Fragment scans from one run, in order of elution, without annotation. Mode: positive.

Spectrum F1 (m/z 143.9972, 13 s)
mzs = [72.0815,84.0814,84.9599,85.0829,87.0433,102.9706,112.0228,113.0288,115.0271,126.0380,130.0849]
intensities = [0.093,0.595,1.000,0.042,0.069,0.130,0.067,0.471,0.047,0.150,0.040]

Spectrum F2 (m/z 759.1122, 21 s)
mzs = [121.0648,122.0679,138.0908,139.0952,540.0077,622.0285,623.0302,624.0304]
intensities = [0.338,0.027,0.132,0.022,0.022,1.000,0.141,0.022]

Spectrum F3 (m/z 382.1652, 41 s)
mzs = [84.9597,138.0226,156.0340,174.0430,184.0281,185.0310,192.0540,202.0386,203.0416,220.0497,221.0536,255.1016,283.0964,284.1003,301.1082]
intensities = [0.097,0.068,0.121,0.077,1.000,0.076,0.028,0.994,0.056,0.295,0.025,0.026,0.188,0.021,0.041]

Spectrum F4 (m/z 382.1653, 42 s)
mzs = [84.9583,138.0227,156.0340,174.0450,184.0288,185.0301,192.0560,202.0387,203.0405,220.0485,221.0528,237.0878,241.0643,248.1421,255.0984,283.0969,284.1033,301.0993]
intensities = [0.038,0.092,0.147,0.089,0.955,0.059,0.065,1.000,0.118,0.273,0.026,0.029,0.024,0.024,0.040,0.157,0.027,0.036]

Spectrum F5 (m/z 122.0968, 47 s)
mzs = [77.0391,78.0417,79.0551,81.0329,95.0490,103.0545,104.0599,105.0457,105.0703,106.0732]
intensities = [0.348,0.036,0.533,0.067,0.151,0.894,0.131,0.122,1.000,0.077]

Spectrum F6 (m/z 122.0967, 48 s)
mzs = [77.0388,78.0421,79.0544,80.0580,81.0335,95.0492,102.0500,103.0539,104.0577,105.0475,105.0699,106.0727]
intensities = [0.292,0.041,0.473,0.060,0.053,0.073,0.025,0.691,0.076,0.063,1.000,0.130]

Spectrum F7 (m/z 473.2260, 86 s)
mzs = [116.0701,122.0572,161.0687,166.0480,195.0764,196.0806,213.0906,223.0716,224.0703,294.1454,322.1401]
intensities = [0.152,0.064,0.044,0.043,0.769,0.168,0.058,1.000,0.105,0.098,0.081]

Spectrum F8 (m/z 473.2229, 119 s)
mzs = [116.0710,161.0693,195.0762,196.0808,213.0854,223.0721,224.0737,294.1425,322.1384]
intensities = [0.152,0.073,0.741,0.138,0.050,1.000,0.189,0.124,0.065]

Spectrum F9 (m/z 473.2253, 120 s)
mzs = [116.0714,195.0768,196.0806,223.0714,224.0760,232.1430,294.1423,322.1384]
intensities = [0.140,0.745,0.081,1.000,0.134,0.043,0.054,0.091]

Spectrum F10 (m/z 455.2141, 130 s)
mzs = [116.0723,117.0734,120.0815,161.0718,167.0818,195.0771,196.0798,213.0893,223.0718,224.0743,232.1425,294.1448,322.1415]
intensities = [0.151,0.049,0.040,0.042,0.043,0.765,0.150,0.060,1.000,0.119,0.047,0.165,0.059]

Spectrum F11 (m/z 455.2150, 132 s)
mzs = [116.0715,117.0751,149.0728,166.0503,195.0517,195.0763,196.0781,211.0761,223.0713,224.0752,232.1437,294.1451,322.1373]
intensities = [0.142,0.050,0.039,0.060,0.043,0.754,0.178,0.049,1.000,0.226,0.036,0.076,0.085]

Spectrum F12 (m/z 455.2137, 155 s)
mzs = [86.0948,116.0710,122.0590,129.1010,136.0752,149.0713,173.0927,195.0771,196.0793,213.0867,223.0717,224.0775,225.0772,232.1452,233.1457,294.1461,322.1378]
intensities = [0.034,0.151,0.034,0.041,0.033,0.025,0.024,0.742,0.066,0.043,1.000,0.059,0.037,0.050,0.028,0.095,0.044]

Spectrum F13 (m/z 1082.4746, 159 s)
mzs = [233.1272,261.1169,558.2800,690.3063,717.3782,818.3777,822.3661,919.4116,950.4515,951.4374,952.4449,1082.4746]
intensities = [0.081,0.052,0.043,0.072,0.070,0.061,0.093,0.044,0.100,0.057,0.041,1.000]

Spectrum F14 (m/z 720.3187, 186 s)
mzs = [70.0650,199.1077,213.0881,227.1021,246.0770,263.1051,280.1295,341.1442,342.1316,343.1338,441.2032,461.2053,488.2141,489.2018,506.2234,507.2282,703.2996,720.3226]
intensities = [0.120,0.301,0.098,0.593,0.098,0.127,0.282,0.599,0.475,0.111,0.122,0.109,0.093,0.170,1.000,0.253,0.100,0.145]

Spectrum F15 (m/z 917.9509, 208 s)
mzs = [129.1017,173.0915,189.0907,207.1210,230.1157,235.1184,236.1215,237.1222,265.1195,492.2484,493.2479,662.8031,663.3374,711.8528,712.3593,789.9873,813.4160,917.9499]
intensities = [0.282,0.242,0.209,0.180,0.147,0.186,0.148,0.500,0.407,0.439,0.150,0.176,0.163,0.482,0.416,0.154,0.144,1.000]

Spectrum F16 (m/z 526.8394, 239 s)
mzs = [86.0958,157.1339,185.1292,227.1020,242.1499,255.0654,256.0699,260.1966,274.0391,277.0477,278.0503,283.0441,293.0143,295.0578,311.0234,329.0331,486.2926,487.2960]
intensities = [0.040,0.095,0.029,0.042,0.031,0.198,0.025,0.030,0.356,1.000,0.035,0.245,0.038,0.029,0.036,0.040,0.072,0.033]

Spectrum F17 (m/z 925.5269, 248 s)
mzs = [285.1587,537.2893,922.0110,923.0154,924.0118,925.5253]
intensities = [0.022,0.022,1.000,0.204,0.039,0.213]

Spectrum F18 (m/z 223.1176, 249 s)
mzs = [84.9593,99.0135,126.0234,127.0329,145.0897,160.1132,170.0736,173.0806,174.0917,175.0948,185.1002,186.0928,187.0996,188.1064,202.1230,203.1277,205.0549,220.0844]
intensities = [0.054,0.050,0.233,0.118,0.078,0.075,0.141,0.107,1.000,0.092,0.083,0.061,0.092,0.215,0.978,0.086,0.081,0.132]

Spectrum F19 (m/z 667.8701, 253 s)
mzs = [70.0649,169.1363,183.1511,197.1270,211.1443,229.1547,230.1593,241.0908,259.1032,308.1979,388.1456,407.2662,425.2711,442.1925,500.8063,549.3293,584.2276,665.2888]
intensities = [0.076,0.079,0.081,0.059,0.120,1.000,0.112,0.055,0.049,0.037,0.042,0.045,0.063,0.036,0.050,0.048,0.046,0.036]

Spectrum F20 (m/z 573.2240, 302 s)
mzs = [166.0871,283.0622,448.0875,448.1401,449.1426]
intensities = [0.235,0.126,0.048,1.000,0.237]

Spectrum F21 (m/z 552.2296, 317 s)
mzs = [395.2271,396.2307,413.2359,414.2403,431.2469,432.2440,449.2605,465.2505,493.1929,494.1961,495.1937,511.2029,512.2050,513.2145,529.2148,530.2142,547.2227,548.2275]
intensities = [0.880,0.257,1.000,0.440,0.322,0.101,0.100,0.078,0.957,0.334,0.115,0.995,0.328,0.128,0.891,0.244,0.261,0.080]

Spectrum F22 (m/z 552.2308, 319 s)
mzs = [107.0848,395.2274,396.2304,413.2367,414.2377,431.2479,432.2505,449.2594,493.1949,494.1973,495.1981,511.2055,512.2065,513.2103,529.2134,530.2130,531.2227,547.2253]
intensities = [0.068,0.789,0.236,0.954,0.288,0.304,0.127,0.080,0.820,0.219,0.090,1.000,0.320,0.101,0.876,0.233,0.125,0.137]

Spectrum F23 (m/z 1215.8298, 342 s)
mzs = [437.2641,823.5395,824.5422,825.5451,826.5524]
intensities = [0.020,1.000,0.495,0.162,0.027]

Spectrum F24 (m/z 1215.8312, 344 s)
mzs = [413.2791,435.2487,436.2525,437.2513,465.2501,805.5200,819.5074,820.5111,821.5182,822.5214,823.5082,824.5125,825.5262,826.5283,827.5264,828.5280,838.5096,1212.8060]
intensities = [0.029,1.000,0.222,0.038,0.022,0.031,0.539,0.713,0.596,0.226,0.114,0.061,0.796,0.479,0.140,0.025,0.028,0.022]

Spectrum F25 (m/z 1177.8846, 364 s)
mzs = [339.2689,357.2798,358.2829,359.2861,375.2900,376.2932,393.2997,767.5817,785.5924,786.5955,787.5995]
intensities = [0.071,1.000,0.312,0.039,0.205,0.055,0.024,0.033,0.164,0.090,0.023]

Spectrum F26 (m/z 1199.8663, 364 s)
mzs = [413.2667,415.2828,416.2862,417.2895,433.2932,434.2969,807.5744,808.5779,809.5816]
intensities = [0.026,1.000,0.263,0.041,0.120,0.030,0.179,0.096,0.027]

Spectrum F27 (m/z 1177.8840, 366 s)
mzs = [339.2692,357.2796,358.2829,359.2862,375.2897,376.2932,767.5818,785.5916,786.5952]
intensities = [0.066,1.000,0.260,0.034,0.162,0.043,0.024,0.105,0.057]

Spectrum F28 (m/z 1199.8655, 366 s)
mzs = [413.2669,414.2699,415.2825,416.2860,417.2891,433.2934,434.2975,807.5729,808.5782]
intensities = [0.249,0.070,1.000,0.253,0.041,0.122,0.032,0.139,0.067]

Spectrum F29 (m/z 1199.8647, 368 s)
mzs = [413.2653,414.2679,415.2816,416.2863,417.2920,433.2919,807.5701,808.5836,809.5701]
intensities = [0.485,0.129,1.000,0.271,0.058,0.100,0.196,0.058,0.033]

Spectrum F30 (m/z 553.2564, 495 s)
mzs = [80.9458,123.0409,550.6297,551.3616,551.6367,553.2562]
intensities = [0.057,0.056,1.000,0.056,0.515,0.313]

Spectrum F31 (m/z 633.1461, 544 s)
mzs = [90.9782,184.8863,223.0661,225.0576,281.0484,282.0525,286.0138,300.0676,301.0572,346.7875,355.0708,356.0790,357.0685,358.0693,361.0266,373.1001,633.1487]
intensities = [0.025,0.030,0.035,0.048,0.029,0.039,0.030,0.026,0.034,0.040,0.081,0.028,0.117,0.045,0.034,0.029,1.000]

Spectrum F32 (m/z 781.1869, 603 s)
mzs = [73.0479,165.0494,177.0895,223.0622,225.0407,281.0520,285.0106,299.0589,300.0565,301.0588,355.0681,356.0642,357.0709,358.0688,360.0269,371.1013,373.0934,781.1881]
intensities = [0.028,0.021,0.021,0.044,0.019,0.039,0.022,0.033,0.026,0.025,0.062,0.044,0.083,0.027,0.026,0.022,0.027,1.000]

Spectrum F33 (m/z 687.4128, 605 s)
mzs = [123.0412,209.0815,255.1233,293.1704,397.1940,685.3710,685.4327,685.5664,687.4118]
intensities = [0.062,0.091,0.059,0.047,0.045,0.060,0.366,0.095,1.000]

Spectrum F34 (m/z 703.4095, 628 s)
mzs = [123.0414,197.0775,211.0915,279.1236,311.1400,341.1600,481.2527,483.2245,645.3676,646.3776,671.2944,671.3834,672.3854,673.3881,685.4025,701.3439,701.4438,703.4078]
intensities = [0.141,0.096,0.080,0.064,0.060,0.050,0.052,0.151,0.113,0.048,0.075,1.000,0.432,0.083,0.102,0.071,0.070,0.316]

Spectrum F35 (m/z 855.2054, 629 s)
mzs = [73.0481,223.0649,224.0667,281.0515,299.0626,301.0650,341.0205,355.0717,356.0721,357.0692,359.0248,360.0328,361.0276,371.1003,373.0978,430.0875,431.0906,855.2071]
intensities = [0.074,0.097,0.081,0.079,0.150,0.072,0.127,0.399,0.261,0.312,0.074,0.124,0.077,0.128,0.117,0.083,0.080,1.000]

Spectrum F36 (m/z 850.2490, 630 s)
mzs = [149.0466,223.0648,281.0542,285.0124,299.0613,341.0173,355.0703,356.0689,357.0700,358.0667,359.0284,361.0294,371.1013,372.1002,373.0937,429.0918,430.0961,445.1248]
intensities = [0.071,0.156,0.150,0.208,0.270,0.135,1.000,0.327,0.176,0.071,0.208,0.072,0.399,0.111,0.069,0.178,0.118,0.103]

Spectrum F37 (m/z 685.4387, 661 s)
mzs = [80.9474,123.0413,158.9637,181.0851,197.0770,209.0794,223.0971,251.1275,285.1310,295.1538,311.1479,351.1775,355.1738,683.3113,683.3694,683.4275,683.6087,685.4349]
intensities = [0.063,0.162,0.069,0.079,0.054,0.063,0.059,0.074,0.053,0.057,0.080,0.064,0.084,0.065,0.064,0.119,0.060,1.000]

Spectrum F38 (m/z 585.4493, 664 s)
mzs = [121.0618,123.0412,158.9656,195.0655,195.0979,197.0771,209.0776,221.1115,223.0938,263.1287,267.1220,295.1494,307.1872,315.1863,529.3796,582.3671,583.3704,585.4472]
intensities = [0.110,0.083,0.061,0.047,0.066,0.060,0.081,0.047,0.060,0.059,0.060,0.075,0.071,0.049,0.076,0.176,0.091,1.000]

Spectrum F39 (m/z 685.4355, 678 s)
mzs = [685.4352]
intensities = [1.000]

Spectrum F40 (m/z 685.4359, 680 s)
mzs = [685.4359]
intensities = [1.000]

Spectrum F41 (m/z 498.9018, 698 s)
mzs = [90.9764,123.0419,137.0577,158.9642,163.0757,181.0836,182.0888,195.0992,197.0786,205.0887,225.0676,226.9510,237.1081,251.0892,251.1243,309.1304,367.1754,497.2634]
intensities = [0.301,0.117,0.065,1.000,0.067,0.148,0.051,0.104,0.075,0.051,0.054,0.259,0.124,0.051,0.058,0.054,0.081,0.073]

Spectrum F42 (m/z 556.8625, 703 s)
mzs = [90.9771,123.0419,137.0579,158.9642,161.0166,181.0501,195.1050,211.0973,216.9220,218.9200,223.0925,226.9503,237.1096,283.0999,286.9887,553.6382,554.2910,555.2841]
intensities = [0.134,0.336,0.155,1.000,0.294,0.135,0.139,0.135,0.516,0.212,0.197,0.486,0.232,0.134,0.204,0.277,0.272,0.171]

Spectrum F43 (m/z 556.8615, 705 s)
mzs = [80.9473,82.9458,90.9770,123.0428,135.0056,158.9648,161.0172,181.0854,216.9222,217.0806,223.0936,226.9532,235.0924,237.1082,239.0882,283.1508,553.8888,554.2826]
intensities = [0.149,0.143,0.351,0.469,0.136,1.000,0.129,0.245,0.627,0.141,0.235,0.331,0.136,0.210,0.133,0.144,0.232,0.160]

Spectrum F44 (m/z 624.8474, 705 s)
mzs = [90.9762,123.0445,132.9909,158.9642,181.0886,216.9227,217.0833,226.9525,237.1044,294.9404,455.9886,477.9872,540.0056,558.0179,621.4130,622.0284,623.0331,623.3168]
intensities = [0.041,0.042,0.027,0.092,0.021,0.077,0.021,0.067,0.021,0.028,0.030,0.023,0.128,0.039,0.025,1.000,0.172,0.023]

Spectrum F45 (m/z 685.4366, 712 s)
mzs = [90.9761,137.0602,158.9651,181.0853,205.0459,209.0773,216.9247,226.9525,235.1322,237.1136,249.1098,251.1239,267.1215,309.1325,683.3545,683.4526,683.6221,685.4348]
intensities = [0.051,0.027,0.053,0.036,0.025,0.042,0.091,0.091,0.026,0.034,0.032,0.041,0.030,0.035,0.037,0.038,0.038,1.000]

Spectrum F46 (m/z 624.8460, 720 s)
mzs = [90.9759,158.9643,175.0332,216.9237,226.9515,331.9566,393.9680,455.9889,475.9952,477.9910,540.0092,558.0262,559.0068,622.0288,622.4249,623.0306]
intensities = [0.029,0.100,0.024,0.067,0.108,0.021,0.026,0.031,0.020,0.037,0.167,0.038,0.020,1.000,0.023,0.151]

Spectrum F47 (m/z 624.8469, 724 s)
mzs = [90.9763,123.0431,158.9634,216.9236,218.9189,226.9519,393.9747,455.9829,475.9974,477.9899,540.0064,558.0156,621.4215,622.0294,623.0300]
intensities = [0.030,0.020,0.050,0.066,0.025,0.112,0.020,0.020,0.029,0.043,0.103,0.038,0.021,1.000,0.191]

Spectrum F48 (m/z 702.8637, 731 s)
mzs = [90.9763,158.9642,226.9508,227.9574,238.9056,280.8958,294.9418,362.9289,430.9094,701.3461]
intensities = [0.098,0.347,1.000,0.090,0.036,0.079,0.078,0.196,0.039,0.043]

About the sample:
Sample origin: Acinonyx jubatus
Mass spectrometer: maXis
Study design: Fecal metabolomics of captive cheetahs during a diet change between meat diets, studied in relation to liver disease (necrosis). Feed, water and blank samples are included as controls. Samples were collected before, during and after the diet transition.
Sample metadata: method: C18 positive ESI maXis; health: healthy; material: feces
Title: SEED - Cheetah diet / liver necrosis study -- data with LC RT shift
Tags: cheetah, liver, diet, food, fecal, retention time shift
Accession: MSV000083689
